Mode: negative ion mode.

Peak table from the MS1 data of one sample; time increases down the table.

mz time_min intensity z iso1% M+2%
100.931 0.06 8.8e0 - - -
165.913 0.06 5.1e0 - - -
156.901 0.07 7.1e0 - - -
115.919 0.08 6.6e0 - - -
171.881 0.08 5.1e0 - - -
148.889 0.08 3.0e0 - - -
336.859 0.08 3.0e0 - - -
453.776 0.10 2.0e0 - - -
145.931 0.11 1.3e1 - - -
118.993 0.11 7.1e0 - - -
570.749 0.12 3.0e0 - - -
187.854 0.13 5.1e0 - - -
114.940 0.13 4.1e0 - - -
183.017 0.14 1.5e1 - - -
178.977 0.14 1.3e1 - - -
482.758 0.14 2.0e0 - - -
146.876 0.15 4.1e0 - - -
117.931 0.17 5.1e0 - - -
173.875 0.18 1.7e1 - - -
158.892 0.18 5.1e0 - - -
146.935 0.19 1.7e1 - - -
262.861 0.19 1.1e1 - - -
161.889 0.19 7.1e0 - - -
235.912 0.19 3.0e0 - - -
150.911 0.19 3.6e0 - - -
220.837 0.19 3.0e0 - - -
105.936 0.19 3.0e0 - - -
195.915 0.20 4.1e0 - - -
429.803 0.20 4.1e0 - - -
160.897 0.21 1.0e1 - - -
190.867 0.22 3.0e0 - - -
143.903 0.24 2.1e0 - - -
162.982 0.25 8.9e0 - - -
138.013 0.25 4.1e0 - - -
578.739 0.25 2.0e0 - - -
304.835 0.25 2.0e0 - - -
307.874 0.26 5.2e0 - - -
163.898 0.26 2.0e0 - - -
162.899 0.27 1.4e1 - - -
262.859 0.27 1.3e1 - - -
129.890 0.27 3.0e0 - - -
128.924 0.27 2.0e0 - - -
172.864 0.28 5.1e0 - - -
117.937 0.29 6.1e0 - - -
100.934 0.29 5.1e0 - - -
223.922 0.30 2.0e0 - - -
118.943 0.31 6.1e0 - - -
162.985 0.32 1.2e1 - - -
159.893 0.32 6.2e0 - - -
294.853 0.32 4.1e0 - - -
114.934 0.32 3.0e0 - - -
150.924 0.32 3.0e0 - - -
118.992 0.35 7.1e0 - - -
352.855 0.36 1.1e1 - - -
174.878 0.36 9.9e0 - - -
229.022 0.36 5.1e0 - - -
210.953 0.36 3.0e0 - - -
173.872 0.36 1.9e1 - - -
156.897 0.36 8.1e0 - - -
145.933 0.37 1.1e1 - - -
134.869 0.38 4.7e0 - - -
174.892 0.40 8.1e0 - - -
146.941 0.41 3.0e1 - - -
145.886 0.41 2.0e0 - - -
103.922 0.41 1.3e1 - - -
105.943 0.41 4.3e0 - - -
159.901 0.42 7.1e0 - - -
143.903 0.42 4.1e0 - - -
206.975 0.43 2.0e1 - - -
352.851 0.43 1.0e1 - - -
130.895 0.44 3.0e0 - - -
504.775 0.45 2.0e0 - - -
148.895 0.46 5.1e0 - - -
178.980 0.47 8.7e0 - - -
158.895 0.47 5.1e0 - - -
217.858 0.47 1.0e1 - - -
156.893 0.47 8.1e0 - - -
190.929 0.48 1.3e1 - - -
174.880 0.48 1.3e1 - - -
159.896 0.49 1.2e1 - - -
164.897 0.49 6.1e0 - - -
533.730 0.49 2.0e0 - - -
263.865 0.51 1.0e1 - - -
128.929 0.51 7.4e0 - - -
235.930 0.51 6.1e0 - - -
101.943 0.52 4.8e0 - - -
102.950 0.52 4.0e1 - - -
262.864 0.52 1.3e1 - - -
134.865 0.53 3.0e0 - - -
162.982 0.56 1.4e1 - - -
352.866 0.56 8.1e0 - - -
174.883 0.57 1.3e1 - - -
104.920 0.57 2.0e0 - - -
290.793 0.57 2.0e0 - - -
145.933 0.59 1.5e1 - - -
379.799 0.60 3.0e0 - - -
118.943 0.61 4.1e0 - - -
173.869 0.62 1.7e1 - - -
217.862 0.63 1.4e1 - - -
218.866 0.63 1.1e1 - - -
148.906 0.63 3.5e0 - - -
115.920 0.63 7.8e0 - - -
103.918 0.64 1.2e1 - - -
178.981 0.66 1.7e1 - - -
134.991 0.66 1.6e1 - - -
101.941 0.66 4.6e0 - - -
190.929 0.67 2.5e1 - - -
206.974 0.67 1.8e1 - - -
262.861 0.67 1.7e1 - - -
173.875 0.67 1.1e1 - - -
115.927 0.67 5.1e0 - - -
104.931 0.67 4.1e0 - - -
156.899 0.68 8.1e0 - - -
183.012 0.69 1.0e1 - - -
146.963 0.71 3.9e1 - - -
649.835 0.71 2.3e1 - - -
858.846 0.71 2.1e1 - - -
744.857 0.72 3.7e1 - - -
730.880 0.72 3.6e1 - - -
468.863 0.72 1.7e1 - - -
299.884 0.72 1.2e1 - - -
648.849 0.73 3.3e1 - - -
533.881 0.73 2.7e1 - - -
245.966 0.74 1.6e1 - - -
358.859 0.77 4.3e1 - - -
489.724 0.86 3.3e1 - - -
124.985 0.86 2.6e1 - - -
601.146 0.88 1.6e1 - - -
154.003 0.90 2.0e1 - - -
605.005 0.90 1.9e1 - - -
362.719 0.92 3.4e1 - - -
712.932 0.94 4.5e1 - - -
463.042 0.94 3.5e1 - - -
117.020 0.94 2.4e1 - - -
1102.195 0.96 4.5e1 - - -
638.027 0.97 4.4e1 - - -
798.030 0.97 3.9e1 - - -
323.034 1.01 3.9e1 - - -
226.803 1.01 2.1e1 - - -
306.079 1.01 1.5e1 - - -
384.782 1.01 3.5e1 - - -
248.855 1.01 3.2e1 - - -
557.939 1.01 2.7e1 - - -
421.725 1.01 1.5e1 - - -
409.900 1.01 7.1e0 - - -
617.955 1.02 2.5e1 - - -
519.697 1.02 1.9e1 - - -
179.053 1.03 2.1e1 - - -
112.990 1.05 1.5e1 - - -
129.021 1.05 1.3e1 - - -
239.913 1.06 1.7e1 - - -
146.053 1.06 1.0e1 - - -
163.063 1.06 9.1e0 - - -
322.862 1.07 2.3e1 - - -
406.762 1.07 1.5e1 - - -
323.895 1.07 2.5e1 - - -
549.050 1.07 1.8e1 - - -
218.894 1.07 1.3e1 - - -
186.865 1.07 1.3e1 - - -
183.016 1.07 8.1e0 - - -
643.170 1.09 1.9e1 - - -
154.899 1.09 8.3e0 - - -
504.155 1.11 1.4e1 - - -
146.046 1.11 1.2e1 - - -
103.922 1.11 8.1e0 - - -
137.010 1.12 3.4e1 - - -
151.890 1.13 8.1e0 - - -
344.855 1.13 6.1e0 - - -
117.020 1.15 1.0e1 - - -
620.019 1.16 3.1e1 - - -
159.898 1.16 5.1e0 - - -
152.901 1.18 3.4e1 - - -
172.954 1.18 9.2e0 - - -
540.027 1.18 7.3e0 - - -
296.910 1.18 1.4e1 - - -
200.952 1.18 6.9e0 - - -
175.024 1.19 1.6e1 - - -
535.041 1.19 1.2e1 - - -
370.900 1.19 4.5e0 - - -
643.179 1.20 3.8e1 - - -
371.932 1.20 1.3e1 - - -
247.848 1.21 2.3e1 - - -
160.896 1.21 7.1e0 - - -
659.015 1.21 4.1e0 - - -
137.012 1.22 3.6e1 - - -
657.964 1.22 6.1e0 - - -
196.889 1.23 4.1e0 - - -
104.928 1.23 3.0e0 - - -
134.865 1.23 1.1e1 - - -
116.928 1.25 3.1e1 - - -
124.988 1.25 3.0e0 - - -
781.233 1.26 3.4e1 - - -
566.055 1.26 3.1e1 - - -
343.956 1.26 2.0e1 - - -
617.968 1.26 1.6e1 - - -
606.078 1.26 1.0e1 - - -
297.932 1.26 5.1e0 - - -
317.876 1.26 4.1e0 - - -
535.046 1.27 1.1e1 - - -
119.035 1.27 7.1e0 - - -
152.899 1.28 2.5e1 - - -
474.952 1.28 1.1e1 - - -
640.959 1.28 6.1e0 - - -
112.988 1.29 9.1e0 - - -
210.896 1.29 3.0e0 - - -
643.174 1.30 4.5e1 - - -
100.932 1.30 5.1e0 - - -
116.931 1.31 2.6e1 - - -
617.955 1.32 1.3e1 - - -
567.057 1.32 6.1e0 - - -
315.956 1.33 7.1e0 - - -
162.896 1.33 6.1e0 - - -
381.987 1.34 7.1e0 - - -
345.041 1.34 1.3e1 - - -
103.918 1.34 1.1e1 - - -
183.012 1.34 1.1e1 - - -
137.013 1.35 3.3e1 - - -
361.001 1.35 2.4e1 - - -
345.033 1.35 1.9e1 - - -
240.915 1.35 1.9e1 - - -
503.932 1.35 4.1e0 - - -
456.953 1.36 2.3e1 - - -
630.819 1.36 6.1e0 - - -
196.892 1.36 5.1e0 - - -
617.970 1.39 1.2e1 - - -
133.009 1.39 5.1e0 - - -
137.011 1.40 3.4e1 - - -
315.002 1.40 2.5e1 - - -
361.994 1.40 2.3e1 - - -
620.013 1.40 2.2e1 - - -
242.080 1.40 9.1e0 - - -
102.949 1.40 7.1e0 - - -
151.896 1.40 5.1e0 - - -
158.891 1.40 4.1e0 - - -
354.997 1.40 2.2e1 - - -
433.961 1.40 1.1e1 - - -
230.949 1.41 2.1e1 - - -
146.048 1.41 1.0e1 - - -
592.876 1.42 1.1e1 - - -
159.897 1.42 6.1e0 - - -
135.057 1.43 1.3e1 - - -
391.987 1.43 1.1e1 - - -
166.102 1.43 9.1e0 - - -
510.880 1.44 7.1e0 - - -
145.067 1.44 6.1e0 - - -
415.945 1.45 6.1e0 - - -
687.096 1.45 2.4e1 - - -
459.963 1.45 2.0e1 - - -
511.912 1.46 1.3e1 - - -
854.966 1.46 1.1e1 - - -
1080.059 1.47 4.0e1 - - -
354.063 1.47 2.3e1 - - -
890.973 1.47 9.1e0 - - -
720.039 1.48 4.4e1 - - -
554.927 1.48 3.7e1 - - -
721.044 1.48 3.5e1 - - -
839.122 1.48 3.3e1 - - -
455.995 1.48 2.9e1 - - -
1058.128 1.48 1.8e1 - - -
1153.026 1.48 1.4e1 - - -
1423.141 1.49 3.9e1 - - -
1078.074 1.49 3.7e1 - - -
1436.114 1.49 3.4e1 1 100 -
1384.152 1.49 2.7e1 - - -
840.915 1.49 1.8e1 - - -
813.993 1.49 1.8e1 - - -
1198.146 1.50 3.0e1 - - -
745.056 1.50 3.0e1 - - -
360.149 1.50 2.1e1 - - -
661.073 1.50 1.9e1 - - -
1101.088 1.50 1.9e1 - - -
520.086 1.50 1.7e1 - - -
639.111 1.50 1.3e1 - - -
1102.047 1.50 1.3e1 - - -
359.399 1.51 1.5e1 - - -
766.994 1.51 1.3e1 - - -
1125.022 1.51 1.2e1 - - -
1160.092 1.51 1.2e1 - - -
840.143 1.51 1.7e1 - - -
483.917 1.51 1.7e1 - - -
1382.214 1.52 1.8e1 - - -
509.907 1.52 1.6e1 - - -
145.054 1.52 1.2e1 - - -
115.920 1.52 1.1e1 - - -
762.941 1.52 1.1e1 - - -
164.973 1.52 6.4e0 - - -
1137.019 1.53 2.5e1 - - -
168.887 1.53 2.1e1 - - -
769.003 1.53 1.8e1 - - -
1183.932 1.53 9.1e0 - - -
163.066 1.53 7.1e0 - - -
527.970 1.54 3.5e1 - - -
410.940 1.54 2.7e1 - - -
606.871 1.54 2.7e1 - - -
1154.001 1.54 2.6e1 - - -
899.086 1.54 2.6e1 - - -
247.849 1.54 2.0e1 - - -
363.031 1.54 1.9e1 - - -
775.971 1.54 1.8e1 - - -
1381.177 1.55 3.1e1 - - -
1533.073 1.55 1.1e1 - - -
210.903 1.55 1.0e1 - - -
1167.993 1.55 1.0e1 - - -
503.928 1.55 6.1e0 - - -
493.961 1.56 2.3e1 - - -
145.050 1.56 1.4e1 - - -
874.946 1.56 7.1e0 - - -
850.955 1.56 3.9e1 - - -
152.896 1.56 3.3e1 - - -
247.845 1.56 3.0e1 - - -
399.996 1.56 2.1e1 - - -
357.116 1.56 1.7e1 - - -
762.995 1.56 1.1e1 - - -
1019.853 1.56 6.1e0 - - -
1152.016 1.57 3.4e1 - - -
609.908 1.57 2.1e1 - - -
275.992 1.57 1.8e1 - - -
278.076 1.58 3.7e1 - - -
1166.981 1.58 2.2e1 - - -
183.017 1.58 1.3e1 - - -
811.988 1.59 1.7e1 - - -
1228.990 1.59 1.6e1 - - -
606.885 1.60 4.0e1 - - -
1250.210 1.60 2.8e1 - - -
456.000 1.60 1.9e1 - - -
400.010 1.60 1.9e1 - - -
163.983 1.60 1.4e1 - - -
891.173 1.61 4.1e1 - - -
1116.064 1.61 3.9e1 - - -
128.934 1.61 1.2e1 - - -
101.027 1.61 1.2e1 - - -
347.911 1.61 8.3e0 - - -
330.976 1.62 1.5e1 - - -
1101.073 1.62 3.9e1 - - -
1527.007 1.62 2.7e1 - - -
145.055 1.62 2.5e1 - - -
356.990 1.62 2.3e1 - - -
920.856 1.62 2.1e1 - - -
483.922 1.62 1.5e1 - - -
693.023 1.62 1.3e1 - - -
1252.184 1.62 9.1e0 - - -
1137.002 1.63 4.1e1 - - -
1115.059 1.63 3.6e1 - - -
250.848 1.63 1.8e1 - - -
1512.043 1.63 1.2e1 - - -
761.987 1.63 1.0e1 - - -
229.016 1.63 9.7e0 - - -
779.982 1.63 9.3e0 - - -
505.935 1.63 9.1e0 - - -
639.105 1.64 2.5e1 - - -
872.960 1.64 2.2e1 - - -
261.014 1.64 2.0e1 - - -
359.625 1.64 1.8e1 - - -
764.998 1.64 1.4e1 - - -
1094.101 1.64 9.1e0 - - -
851.922 1.65 2.9e1 - - -
1093.138 1.65 2.5e1 - - -
1228.036 1.65 1.4e1 - - -
822.975 1.65 1.0e1 - - -
851.941 1.66 3.6e1 - - -
475.943 1.66 2.3e1 - - -
363.027 1.66 1.8e1 - - -
358.865 1.66 1.8e1 - - -
1118.046 1.66 1.8e1 - - -
1511.056 1.66 1.3e1 - - -
356.018 1.66 1.0e1 - - -
508.916 1.67 4.2e1 1 46 -
359.232 1.67 3.3e1 - - -
359.774 1.67 3.1e1 - - -
762.100 1.67 2.4e1 - - -
760.985 1.67 2.3e1 - - -
163.064 1.67 2.2e1 - - -
1078.107 1.67 1.9e1 - - -
1459.086 1.67 1.8e1 - - -
1491.066 1.67 1.8e1 - - -
1095.152 1.67 1.2e1 - - -
765.984 1.67 4.1e1 - - -
517.946 1.67 3.3e1 - - -
891.188 1.67 3.3e1 - - -
799.005 1.67 2.7e1 - - -
1459.120 1.67 2.6e1 - - -
609.905 1.67 2.1e1 - - -
1210.016 1.67 1.9e1 - - -
134.979 1.67 1.7e1 - - -
1166.989 1.67 1.6e1 - - -
858.945 1.67 1.1e1 - - -
484.909 1.67 1.0e1 - - -
1492.021 1.67 9.5e0 - - -
105.959 1.67 8.1e0 - - -
1076.111 1.68 4.1e1 - - -
775.983 1.68 2.4e1 - - -
1493.043 1.68 1.7e1 - - -
482.925 1.68 1.6e1 - - -
164.971 1.68 1.5e1 - - -
835.976 1.68 1.3e1 - - -
209.897 1.68 1.0e1 - - -
1139.012 1.69 3.1e1 - - -
1488.059 1.69 2.7e1 - - -
1226.997 1.69 2.5e1 - - -
1210.955 1.69 1.5e1 - - -
